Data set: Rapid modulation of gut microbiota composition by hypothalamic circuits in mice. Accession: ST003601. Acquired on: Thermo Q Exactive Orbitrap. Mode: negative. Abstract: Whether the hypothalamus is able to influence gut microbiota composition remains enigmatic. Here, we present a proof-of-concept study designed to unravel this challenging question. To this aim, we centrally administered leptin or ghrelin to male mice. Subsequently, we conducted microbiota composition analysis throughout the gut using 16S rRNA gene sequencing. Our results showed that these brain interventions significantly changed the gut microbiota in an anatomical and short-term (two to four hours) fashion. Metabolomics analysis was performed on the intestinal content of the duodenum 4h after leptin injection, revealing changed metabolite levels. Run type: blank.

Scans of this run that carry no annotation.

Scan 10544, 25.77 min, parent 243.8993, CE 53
strong (>30%): 61.9883
medium (5-30%): 243.9000
weak (<5%): 89.9264 103.9213 105.9266 151.9147 197.9077

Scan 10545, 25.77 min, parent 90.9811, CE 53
strong (>30%): 50.6325 55.7329 77.2041 82.2952

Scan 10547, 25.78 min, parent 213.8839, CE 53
strong (>30%): 61.9884 103.9214
medium (5-30%): 121.8983 122.8959
weak (<5%): 56.0645 63.9637 68.9704 128.1490 208.9776

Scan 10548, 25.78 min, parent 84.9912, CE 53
strong (>30%): 84.9911
medium (5-30%): 67.6257 81.4616

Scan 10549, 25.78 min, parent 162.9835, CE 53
strong (>30%): 61.9883
medium (5-30%): 66.8807 70.9193 91.9914 118.9938

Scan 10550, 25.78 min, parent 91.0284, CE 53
strong (>30%): 51.6711 54.5089 56.5280 66.7123 70.4738 70.4778 84.0171

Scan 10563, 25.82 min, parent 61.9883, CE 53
strong (>30%): 61.9883

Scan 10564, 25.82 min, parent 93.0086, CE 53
strong (>30%): 55.3844 65.0148 93.0106
medium (5-30%): 52.2799 52.9527 60.2982 67.6422

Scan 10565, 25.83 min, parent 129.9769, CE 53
strong (>30%): 61.9883
weak (<5%): 65.4632 70.2729 91.4921 91.9887 100.8480

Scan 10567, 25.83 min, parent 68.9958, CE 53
strong (>30%): 65.4464 67.3804

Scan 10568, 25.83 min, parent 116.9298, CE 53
strong (>30%): 99.9269 116.9300
medium (5-30%): 57.0405 101.1404

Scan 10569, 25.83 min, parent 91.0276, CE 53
strong (>30%): 50.7149 59.2729

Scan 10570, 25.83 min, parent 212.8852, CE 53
strong (>30%): 61.9883 120.9003
medium (5-30%): 59.9225 68.9959 91.9904 130.0823 184.9035

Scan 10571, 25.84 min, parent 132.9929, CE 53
strong (>30%): 68.9958
medium (5-30%): 91.9921 103.0309 112.9873 127.1719

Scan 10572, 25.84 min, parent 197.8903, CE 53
strong (>30%): 61.9883
medium (5-30%): 68.9958 91.9897
weak (<5%): 62.9263 103.9779 141.9132

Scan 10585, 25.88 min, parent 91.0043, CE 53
strong (>30%): 67.2841 67.5466 70.5436

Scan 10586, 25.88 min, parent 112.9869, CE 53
strong (>30%): 68.9959
weak (<5%): 112.9870

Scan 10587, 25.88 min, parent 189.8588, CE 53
strong (>30%): 61.9883 143.8665 161.8770
medium (5-30%): 189.8597
weak (<5%): 59.0582 63.9926 91.9914 107.1174

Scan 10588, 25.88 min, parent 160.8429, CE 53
strong (>30%): 91.9903 160.8432
medium (5-30%): 61.9884 149.1216

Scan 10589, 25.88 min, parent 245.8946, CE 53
strong (>30%): 61.9884
weak (<5%): 68.9959

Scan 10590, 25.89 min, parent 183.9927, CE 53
strong (>30%): 68.9958 69.9992
medium (5-30%): 112.9876 113.9909 137.9068
weak (<5%): 98.9112 102.9423 112.8428 148.0744

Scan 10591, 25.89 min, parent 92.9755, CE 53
strong (>30%): 50.2622 58.6352 65.0146 65.6421 70.1100

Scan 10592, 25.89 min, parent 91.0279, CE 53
strong (>30%): 51.5901 60.2325 74.6484 75.4203

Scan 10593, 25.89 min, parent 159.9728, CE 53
strong (>30%): 61.9884
medium (5-30%): 91.9905 141.8693
weak (<5%): 91.9613

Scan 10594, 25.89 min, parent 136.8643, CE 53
strong (>30%): 93.0354 136.8640
medium (5-30%): 130.0886

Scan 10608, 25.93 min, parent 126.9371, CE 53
strong (>30%): 82.9465
medium (5-30%): 53.3490 63.1961 72.0731 80.7245 81.6437 115.4180

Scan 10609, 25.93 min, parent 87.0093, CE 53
strong (>30%): 54.5838 70.2490 84.1291 87.0096

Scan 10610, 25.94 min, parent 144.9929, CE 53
strong (>30%): 78.9664 80.9964 98.9730 140.1032
medium (5-30%): 91.9917

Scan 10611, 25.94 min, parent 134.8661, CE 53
strong (>30%): 134.8669
weak (<5%): 55.4250 55.5301 55.8499 91.9880 91.9930 104.4497

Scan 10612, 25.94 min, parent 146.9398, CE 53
strong (>30%): 61.9883

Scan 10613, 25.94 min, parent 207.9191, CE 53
strong (>30%): 61.9884
medium (5-30%): 87.9262 91.9877 91.9932 132.1301 146.9812 151.1958 155.8127 186.9197

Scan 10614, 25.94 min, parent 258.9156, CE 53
strong (>30%): 55.0242 58.9589 61.9883 87.9259 91.9872 91.9926 102.9500 120.0933 146.9404

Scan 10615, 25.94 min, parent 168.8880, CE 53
strong (>30%): 61.9884 108.0327 122.8956
medium (5-30%): 91.9913 111.9902

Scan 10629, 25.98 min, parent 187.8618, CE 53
strong (>30%): 61.9884 141.8695 159.8800
medium (5-30%): 187.8617
weak (<5%): 125.8736

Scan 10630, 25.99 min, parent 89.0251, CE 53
strong (>30%): 89.0251
medium (5-30%): 71.0140
weak (<5%): 54.8993 62.3478 86.7104

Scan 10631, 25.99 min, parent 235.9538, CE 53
strong (>30%): 61.9883
weak (<5%): 54.7252 54.8465 56.0162 57.1800 62.5404 63.5228 75.8039 113.5787 117.9229

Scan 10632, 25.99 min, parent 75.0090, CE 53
strong (>30%): 75.0090
medium (5-30%): 55.7820
weak (<5%): 50.6121

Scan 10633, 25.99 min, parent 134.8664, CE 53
strong (>30%): 134.8667
weak (<5%): 60.4550 69.6433 87.4929 91.9890 129.3142

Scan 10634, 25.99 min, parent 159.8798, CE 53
strong (>30%): 61.9884
medium (5-30%): 91.9905 141.8696 159.8805
weak (<5%): 70.9564

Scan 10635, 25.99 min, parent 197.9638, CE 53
strong (>30%): 61.9883
medium (5-30%): 68.9959 91.9923
weak (<5%): 97.8729

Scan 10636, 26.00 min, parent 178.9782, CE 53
strong (>30%): 84.9912
medium (5-30%): 51.6162 74.3987 77.5055 90.4413 91.2356 99.2843 100.5147 109.2087 146.9644

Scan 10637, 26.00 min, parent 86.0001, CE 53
strong (>30%): 86.0004
medium (5-30%): 50.5847 52.2030 61.1452 73.8768 80.5740

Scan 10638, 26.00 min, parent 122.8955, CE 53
strong (>30%): 58.1834 66.6588 67.7159 69.9970 70.7735 86.6811 122.8953

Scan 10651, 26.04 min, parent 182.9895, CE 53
strong (>30%): 68.9959
medium (5-30%): 112.9871

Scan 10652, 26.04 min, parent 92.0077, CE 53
strong (>30%): 56.7379 65.0144 66.7982 86.1334 86.7072

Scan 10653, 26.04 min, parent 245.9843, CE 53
strong (>30%): 61.9883
weak (<5%): 68.9958

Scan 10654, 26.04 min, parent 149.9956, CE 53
strong (>30%): 55.5051 64.8076 65.6096 91.9902 106.0061 141.2471 149.9968

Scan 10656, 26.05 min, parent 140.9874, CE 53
strong (>30%): 59.8744 68.9959 91.9900 137.4773

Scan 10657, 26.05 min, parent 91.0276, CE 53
strong (>30%): 64.7486 65.8956 67.2374

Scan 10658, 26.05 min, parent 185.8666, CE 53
strong (>30%): 61.9884 139.8744 157.8853
medium (5-30%): 52.9526 91.9895 91.9947 106.8944

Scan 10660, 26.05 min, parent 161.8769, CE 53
strong (>30%): 61.9884 143.8666
medium (5-30%): 91.9905 161.8771

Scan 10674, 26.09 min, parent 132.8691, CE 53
strong (>30%): 68.9959 132.8693
medium (5-30%): 90.1072 112.9873
weak (<5%): 62.9305

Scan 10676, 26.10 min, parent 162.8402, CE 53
strong (>30%): 61.9883 162.8405
medium (5-30%): 52.9630 91.9927 95.0813 118.9945

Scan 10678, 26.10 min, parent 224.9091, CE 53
strong (>30%): 61.9883 87.9260 104.9292
medium (5-30%): 50.9438 91.9919 103.9215 105.9372 114.1321 123.9476

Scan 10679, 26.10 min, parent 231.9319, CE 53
strong (>30%): 61.9883
medium (5-30%): 91.9886 91.9938 99.9268 195.0935

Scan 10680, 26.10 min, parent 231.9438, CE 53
strong (>30%): 61.9883
medium (5-30%): 68.8802 91.9915 99.9269 119.1272 228.2262
weak (<5%): 51.0331 53.9667 54.9940 98.9751

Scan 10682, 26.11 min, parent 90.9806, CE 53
strong (>30%): 58.3589 78.6152

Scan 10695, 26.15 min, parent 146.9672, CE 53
strong (>30%): 61.9883

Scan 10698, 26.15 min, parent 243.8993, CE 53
strong (>30%): 61.9882
weak (<5%): 89.9265 103.9215 105.9196 105.9260 119.9251 120.1132 197.9070 243.8995

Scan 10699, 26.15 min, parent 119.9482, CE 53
strong (>30%): 61.9884
medium (5-30%): 91.9915
weak (<5%): 60.3222 65.8185 67.8783

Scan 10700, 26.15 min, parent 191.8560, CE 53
strong (>30%): 61.9883 145.8635 163.8744
medium (5-30%): 62.0620 91.9929 99.9719 151.9361

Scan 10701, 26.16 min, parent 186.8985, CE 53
strong (>30%): 61.9883 122.8957
medium (5-30%): 186.8991
weak (<5%): 94.9213

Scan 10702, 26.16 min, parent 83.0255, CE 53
strong (>30%): 83.0257
medium (5-30%): 63.1527 67.0616 67.3371 70.9410 71.1284 76.3592

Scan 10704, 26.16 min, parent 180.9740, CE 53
strong (>30%): 83.0257 91.9910 92.9208
medium (5-30%): 50.0119 68.9960 89.8592 123.9484

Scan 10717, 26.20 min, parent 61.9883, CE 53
strong (>30%): 61.9883

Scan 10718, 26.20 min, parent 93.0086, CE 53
strong (>30%): 65.0145 93.0102
medium (5-30%): 63.9919 73.0562 73.9594

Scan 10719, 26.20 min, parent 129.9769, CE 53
strong (>30%): 61.9883
weak (<5%): 91.9909 119.0938 125.8816

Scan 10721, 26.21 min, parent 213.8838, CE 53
strong (>30%): 61.9883 103.9214
medium (5-30%): 91.9920 121.8987 122.8958
weak (<5%): 177.9047 201.2115

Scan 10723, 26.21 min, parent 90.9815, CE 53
strong (>30%): 50.2582 50.5988 57.1876 71.1175 82.5713

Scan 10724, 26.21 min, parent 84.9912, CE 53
strong (>30%): 84.9913
medium (5-30%): 50.5672 59.1818 60.1234 74.0971

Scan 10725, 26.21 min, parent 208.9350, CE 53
strong (>30%): 61.9883 68.9959 91.9938 127.9556 166.8540 186.9747
medium (5-30%): 162.0705

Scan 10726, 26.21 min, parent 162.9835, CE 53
strong (>30%): 61.9883
medium (5-30%): 54.0597 91.9914 118.9943

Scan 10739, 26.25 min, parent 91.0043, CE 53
strong (>30%): 70.2077 86.7097

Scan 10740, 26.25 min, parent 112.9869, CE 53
strong (>30%): 68.9959
weak (<5%): 112.9872

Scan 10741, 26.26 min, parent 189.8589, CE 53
strong (>30%): 61.9884 143.8665 161.8770
medium (5-30%): 189.8595
weak (<5%): 89.8905 97.0898 102.9246 108.8839 118.0587 187.7844

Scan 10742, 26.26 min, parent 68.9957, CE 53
strong (>30%): 69.0096
medium (5-30%): 69.3537

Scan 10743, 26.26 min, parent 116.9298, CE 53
strong (>30%): 99.9269 116.9301
medium (5-30%): 55.0691 93.0034

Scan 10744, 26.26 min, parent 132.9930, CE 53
strong (>30%): 68.9959
medium (5-30%): 54.0556 62.0490 91.9932 112.9869

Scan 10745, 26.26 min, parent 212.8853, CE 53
strong (>30%): 61.9883 120.9003
medium (5-30%): 68.9961 91.9930 146.0475 148.8825 182.9177 184.9041

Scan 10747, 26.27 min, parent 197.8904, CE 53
strong (>30%): 61.9883
medium (5-30%): 68.9959
weak (<5%): 103.9774 187.8692

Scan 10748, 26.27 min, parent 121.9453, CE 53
strong (>30%): 61.9883
medium (5-30%): 58.0624 66.0414 81.0732 84.0304 91.9915 94.0307

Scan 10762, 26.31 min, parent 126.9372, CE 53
strong (>30%): 82.9465
medium (5-30%): 51.0761 65.0343 91.9913 101.8853 117.8424
weak (<5%): 50.9292

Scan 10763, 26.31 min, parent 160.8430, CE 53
strong (>30%): 160.8435
medium (5-30%): 61.9883 91.9904 109.0650

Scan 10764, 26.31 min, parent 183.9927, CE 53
strong (>30%): 68.9958 69.9992
medium (5-30%): 91.9901 112.9868 113.9904
weak (<5%): 111.8558 137.9058

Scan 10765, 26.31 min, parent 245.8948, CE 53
strong (>30%): 61.9883

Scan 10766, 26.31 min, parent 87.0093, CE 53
strong (>30%): 53.3650 72.4724 74.0464 76.6109 78.3370 87.0094

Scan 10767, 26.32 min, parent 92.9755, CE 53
strong (>30%): 58.9398 65.0147 75.0562 75.9843

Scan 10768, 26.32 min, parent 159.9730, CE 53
strong (>30%): 61.9884
medium (5-30%): 141.8695
weak (<5%): 105.0110

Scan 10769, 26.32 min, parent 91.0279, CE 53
strong (>30%): 50.7375 52.3144 52.3215

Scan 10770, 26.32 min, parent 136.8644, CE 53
strong (>30%): 136.8643
medium (5-30%): 62.2099 65.8657 92.5588 93.0354 111.7648

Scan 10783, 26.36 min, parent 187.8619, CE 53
strong (>30%): 61.9883 141.8695 159.8800
medium (5-30%): 187.8618

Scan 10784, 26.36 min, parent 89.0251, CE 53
strong (>30%): 89.0251
weak (<5%): 55.9022 59.0137 74.9646

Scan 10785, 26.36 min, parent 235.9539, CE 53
strong (>30%): 61.9883
weak (<5%): 82.8731 91.9918 228.2800

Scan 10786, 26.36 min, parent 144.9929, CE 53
strong (>30%): 78.9662 80.9963 98.9729
medium (5-30%): 60.8430 74.3245 79.6417

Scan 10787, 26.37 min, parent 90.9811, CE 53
strong (>30%): 50.0176 51.0255 67.9417 73.0343 76.1058 79.0541 82.1189 85.8640 87.0095 88.8866

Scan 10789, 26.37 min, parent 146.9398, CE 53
strong (>30%): 61.9884

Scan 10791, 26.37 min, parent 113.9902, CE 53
strong (>30%): 68.9958 69.9993
medium (5-30%): 52.1443 58.1477 61.5050 76.1490 89.4313 91.9933 101.2789 101.6310

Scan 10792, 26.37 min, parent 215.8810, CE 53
strong (>30%): 61.9884 123.8960
medium (5-30%): 64.9782 71.8873 91.9910 105.9436 122.8957 124.8930 187.8986

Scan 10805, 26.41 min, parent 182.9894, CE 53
strong (>30%): 68.9959
medium (5-30%): 112.9871

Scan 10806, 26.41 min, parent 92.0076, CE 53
strong (>30%): 54.0427 54.3399 56.9763 57.5706 79.7450 89.3447

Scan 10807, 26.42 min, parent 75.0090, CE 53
strong (>30%): 75.0090
medium (5-30%): 50.1551
weak (<5%): 55.6795 55.9141 72.9933

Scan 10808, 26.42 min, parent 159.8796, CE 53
strong (>30%): 61.9883
medium (5-30%): 91.9922 141.8695 159.8799
weak (<5%): 107.1367 107.1451

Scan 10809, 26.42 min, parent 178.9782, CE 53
strong (>30%): 84.9911
medium (5-30%): 50.6132 53.8730 53.8759 84.2439 88.9768 162.8103

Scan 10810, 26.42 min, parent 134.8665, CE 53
strong (>30%): 134.8667
weak (<5%): 55.0529 67.4303 68.6771 75.8541 94.9011

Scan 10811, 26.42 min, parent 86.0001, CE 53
strong (>30%): 86.0003
medium (5-30%): 57.7309 61.8639

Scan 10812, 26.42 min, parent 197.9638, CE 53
strong (>30%): 61.9883
medium (5-30%): 68.9959
weak (<5%): 75.9709 103.9776 112.9872

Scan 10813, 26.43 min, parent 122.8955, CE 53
strong (>30%): 68.3359 122.8958
medium (5-30%): 57.3496 59.6895 60.1604 61.6357 62.0469 73.7870 74.7799 74.8242

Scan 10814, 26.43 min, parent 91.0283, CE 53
strong (>30%): 57.4952 63.4508

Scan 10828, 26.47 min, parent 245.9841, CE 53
strong (>30%): 61.9884
weak (<5%): 68.9961

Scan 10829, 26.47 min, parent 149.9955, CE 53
strong (>30%): 54.9317 66.9632 91.9916 149.9960

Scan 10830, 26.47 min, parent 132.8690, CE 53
strong (>30%): 68.9958 132.8693
medium (5-30%): 91.9888 91.9936 112.9878
weak (<5%): 66.9101 75.8866 94.8582

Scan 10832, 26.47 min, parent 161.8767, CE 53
strong (>30%): 61.9883 143.8660 161.8768
medium (5-30%): 82.9951 91.9933 110.0627

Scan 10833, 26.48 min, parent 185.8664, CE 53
strong (>30%): 61.9883 139.8741
medium (5-30%): 139.9043 157.8846 169.8703

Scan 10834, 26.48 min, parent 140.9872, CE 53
strong (>30%): 67.1243 68.9958 113.6116 127.5711

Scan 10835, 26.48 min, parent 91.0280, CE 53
strong (>30%): 52.2122 60.3877 72.2490 74.3344 74.5379 75.7238 81.8944

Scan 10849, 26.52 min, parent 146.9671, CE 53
strong (>30%): 61.9883

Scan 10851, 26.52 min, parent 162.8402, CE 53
strong (>30%): 61.9882 162.8406
medium (5-30%): 71.9996 73.8755 118.9937

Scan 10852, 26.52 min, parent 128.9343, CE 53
strong (>30%): 84.9436
medium (5-30%): 60.9547 61.9883 91.9926
